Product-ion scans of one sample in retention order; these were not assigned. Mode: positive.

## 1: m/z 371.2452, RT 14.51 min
355.1170 11
354.2950 16
353.3582 5
352.3557 11
272.2325 33
268.1796 4
259.2218 34
254.2490 13
241.2153 27
214.2606 64
200.9919 9
147.1251 63
129.1538 100

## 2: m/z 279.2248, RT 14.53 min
261.1942 4
219.1613 100
205.1597 24
204.8729 5
201.1209 15
149.1247 60

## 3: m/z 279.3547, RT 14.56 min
219.1209 100
215.2733 4
205.1480 30
204.8115 7
201.0714 19
151.1797 4
149.1067 63

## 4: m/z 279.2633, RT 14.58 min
219.1258 100
205.0768 17
204.7770 7
185.2109 4
149.1158 74

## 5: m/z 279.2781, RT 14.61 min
242.2418 7
219.1333 100
205.0798 31
201.1125 23
149.0909 53

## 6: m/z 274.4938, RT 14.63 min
256.3254 100
230.3206 10
106.2573 18
102.2059 17
88.2616 23

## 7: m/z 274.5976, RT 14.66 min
256.3444 100
230.3271 6
106.2394 18
102.2343 19
88.3172 17

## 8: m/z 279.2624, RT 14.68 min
219.1127 100
205.0831 22
201.1753 14
149.1040 95

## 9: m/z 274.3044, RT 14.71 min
243.2733 73
217.1794 59
185.0858 68
183.2101 29
149.1803 30
105.9335 100

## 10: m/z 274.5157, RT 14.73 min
256.5210 5
256.3291 100
212.2941 8
106.2362 13
102.2967 26
88.2835 18

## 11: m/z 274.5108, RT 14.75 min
256.3437 100
230.5268 5
230.3019 9
212.5122 6
106.2730 27
102.3403 7
102.1507 13
88.2794 21

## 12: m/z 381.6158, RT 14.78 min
363.1721 8
293.1649 12
279.2686 10
275.2087 26
261.2207 70
247.3074 5
243.1977 100
233.1831 7
225.1478 24
217.2489 6
216.2698 4
215.1848 47
201.2055 7
197.1589 34
187.1827 14
182.1772 4
181.1635 24
179.1973 8
173.1980 5
171.2236 12
169.1846 13
163.1938 10
161.2046 10
155.1773 5
145.1437 4
135.0681 5

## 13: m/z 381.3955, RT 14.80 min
293.2498 10
279.1634 9
275.1737 19
261.1867 52
257.2628 9
243.1825 100
233.1391 13
229.1911 7
225.1154 26
219.1693 4
217.1764 7
215.1658 41
205.1777 8
201.1571 21
199.1686 15
197.1538 35
187.1551 5
181.1750 21
179.1554 8
173.1584 5
171.1461 7
169.1768 12
165.1640 5
163.1633 11
161.1378 8
149.1693 6
133.1646 5

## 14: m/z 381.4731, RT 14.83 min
293.1947 19
279.1871 13
275.1853 28
261.1695 75
257.2183 9
247.2260 8
243.1809 100
233.1648 11
229.2521 4
225.2059 24
221.1311 6
219.1606 7
217.1629 9
215.2048 63
205.2199 7
201.1803 13
199.1988 17
197.1619 27
187.1682 11
181.1735 29
179.1585 6
173.1917 9
171.2138 7
169.1713 10
163.1720 16
161.1299 12
155.1638 5
149.1579 7

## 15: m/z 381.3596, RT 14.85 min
293.1923 21
279.1328 21
275.2185 25
261.1616 91
247.2362 17
243.1738 100
233.2418 8
225.1900 48
221.1785 6
215.1653 58
205.1646 9
201.1726 16
199.2102 13
197.1922 38
193.0883 7
187.1793 14
184.1482 7
183.1646 7
181.1749 26
179.1467 14
175.1302 5
173.1958 8
171.1574 8
169.2056 7
163.1774 6
161.0929 5
149.1524 5

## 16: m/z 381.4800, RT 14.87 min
293.2112 28
279.2609 15
275.1783 41
261.1633 92
247.1990 9
243.1601 100
233.1577 12
225.1982 36
217.1448 9
215.1719 53
203.0918 17
201.1887 37
199.1822 22
197.1709 41
187.2296 36
181.2018 46
179.1764 13
173.1618 16
172.1236 6
169.1545 8
166.0858 6
165.1171 11
163.1529 12
161.0953 13
157.1874 8
147.1648 7
145.1867 12
133.1169 8

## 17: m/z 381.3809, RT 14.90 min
363.2736 5
293.1776 20
279.1484 12
275.2169 46
261.1744 85
257.2654 5
247.1794 13
243.1647 100
233.1245 8
229.1696 11
225.1666 31
215.1642 87
205.0941 6
203.1205 7
201.1316 16
199.2167 19
197.1663 43
187.2010 8
184.2342 6
181.1870 45
179.0966 11
175.1765 5
173.1313 11
171.1632 10
169.1696 16
163.1929 16
161.1517 7
143.1297 6

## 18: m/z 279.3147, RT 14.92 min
261.1797 16
260.2104 8
243.1481 14
219.1641 89
215.1177 14
214.2111 5
205.1825 55
201.0792 59
191.1658 5
190.0858 9
189.0856 5
173.0238 6
149.1474 100

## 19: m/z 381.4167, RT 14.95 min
363.2534 10
293.1484 5
279.1583 6
275.2007 23
261.1547 58
247.1623 5
243.1827 100
225.1717 40
221.1814 6
217.1801 4
215.2279 56
205.1602 5
201.1598 12
199.2523 12
197.1005 17
191.1821 5
187.1191 11
183.2276 4
181.1590 24
179.2029 11
173.1574 5
171.1523 7
169.1615 10
163.1080 9

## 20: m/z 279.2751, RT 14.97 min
219.1702 100
205.1556 24
201.1280 14
149.1269 52

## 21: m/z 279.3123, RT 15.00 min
261.2091 5
219.1473 100
205.1057 46
201.1108 25
191.1625 4
149.1164 58

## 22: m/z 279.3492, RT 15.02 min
219.1216 100
205.1300 36
201.1878 12
149.1260 56

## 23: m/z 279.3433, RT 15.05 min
243.1377 9
241.9023 5
219.1358 90
205.1140 22
201.1355 12
149.1076 100

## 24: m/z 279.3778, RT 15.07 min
219.1350 100
205.1439 12
201.1041 12
149.1154 48

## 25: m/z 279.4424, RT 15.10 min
243.2527 5
219.1274 100
205.1392 20
201.1050 5
149.1178 60

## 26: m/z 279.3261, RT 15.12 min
261.2928 5
242.3039 5
219.1040 100
205.1602 26
204.8830 14
201.1436 18
181.0855 8
155.1794 4
149.0909 93

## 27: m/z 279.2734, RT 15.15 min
261.2248 5
223.1964 4
219.1020 100
205.1555 11
204.7922 5
201.0985 15
197.2106 5
149.1132 73

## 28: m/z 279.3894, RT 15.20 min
233.2420 4
219.1482 100
205.1165 49
201.1112 19
149.1257 68

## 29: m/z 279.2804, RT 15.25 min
219.0722 100
205.1098 24
201.1467 25
173.1675 6
149.1360 66

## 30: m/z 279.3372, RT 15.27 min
261.1916 6
233.1481 4
219.1100 100
205.1268 32
201.1179 9
149.0968 77

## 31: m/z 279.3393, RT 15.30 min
219.1494 100
205.1409 16
201.1653 10
149.1082 43

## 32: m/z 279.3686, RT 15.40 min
261.3192 9
219.1355 100
205.1217 27
201.1005 17
149.1195 56

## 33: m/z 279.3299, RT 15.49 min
261.1792 6
243.2105 6
219.1290 84
217.1792 5
215.1480 5
205.0652 51
201.1628 19
163.1795 8
149.1171 100

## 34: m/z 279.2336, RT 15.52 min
222.2108 4
219.1354 100
205.0961 19
201.1224 15
177.2105 4
167.1170 5
149.1305 55

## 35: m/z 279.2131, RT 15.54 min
219.1181 79
205.1295 43
201.1690 14
149.1204 100

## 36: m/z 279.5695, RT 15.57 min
219.1111 100
205.1360 32
201.1049 23
189.2418 4
149.1164 56

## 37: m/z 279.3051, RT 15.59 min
261.2108 5
219.1397 100
205.1087 31
201.1171 5
149.1385 51

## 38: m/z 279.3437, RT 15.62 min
226.1494 5
219.1151 100
205.0613 17
204.1209 6
201.1550 11
149.0950 37

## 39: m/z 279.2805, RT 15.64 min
248.2109 4
219.1336 100
205.0693 15
201.0960 10
149.1194 53

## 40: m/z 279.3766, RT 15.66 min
261.3198 7
225.1170 9
219.0822 91
214.2423 4
205.1271 37
201.0679 22
176.1166 5
149.0939 100

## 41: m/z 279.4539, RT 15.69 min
260.9984 5
243.1793 4
219.1517 100
205.1718 28
201.1010 35
149.1552 47

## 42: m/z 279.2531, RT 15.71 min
243.1647 6
236.2419 4
219.1366 100
205.0802 45
201.1496 10
191.2466 5
187.2419 10
167.0858 5
151.1479 4
149.1368 46

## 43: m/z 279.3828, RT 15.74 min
219.1413 100
205.1105 30
201.0804 19
149.1376 74

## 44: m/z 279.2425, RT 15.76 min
219.1135 100
205.1472 20
201.1190 14
149.1067 45

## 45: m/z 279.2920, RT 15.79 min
261.1170 7
219.0907 100
205.0890 23
201.1762 29
191.0528 7
149.0779 55

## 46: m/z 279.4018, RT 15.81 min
242.1485 4
219.0993 100
209.2421 5
205.1318 20
201.1144 16
149.1532 41

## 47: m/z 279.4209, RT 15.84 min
219.1382 100
205.1158 19
201.1076 11
149.1039 53

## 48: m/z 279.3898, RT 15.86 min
233.1501 5
219.1394 100
205.0930 35
201.1142 25
187.1169 5
149.0969 87

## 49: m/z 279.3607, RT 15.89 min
219.1463 100
205.1163 25
201.0873 9
149.1424 62

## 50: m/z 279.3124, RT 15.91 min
219.1311 100
205.0989 27
201.0677 6
149.0995 42

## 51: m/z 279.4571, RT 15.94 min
219.0900 100
215.2106 5
205.1559 23
201.1290 11
149.1225 44

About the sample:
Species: Chlosyne lacinia
Study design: Plant-insect interaction between Tithonia diversifolia and the butterfly Chlosyne lacinia was profiled by untargeted LC-MS/MS. Extracts of plant leaves and of insect feces, larvae, pupae, butterflies and eggs were compared to follow how plant metabolites are processed.
This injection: method: positive mode, ion trap; material: feces; extract: methanol:water 7:3
Title: C.lacinia e T. diversifolia
MassIVE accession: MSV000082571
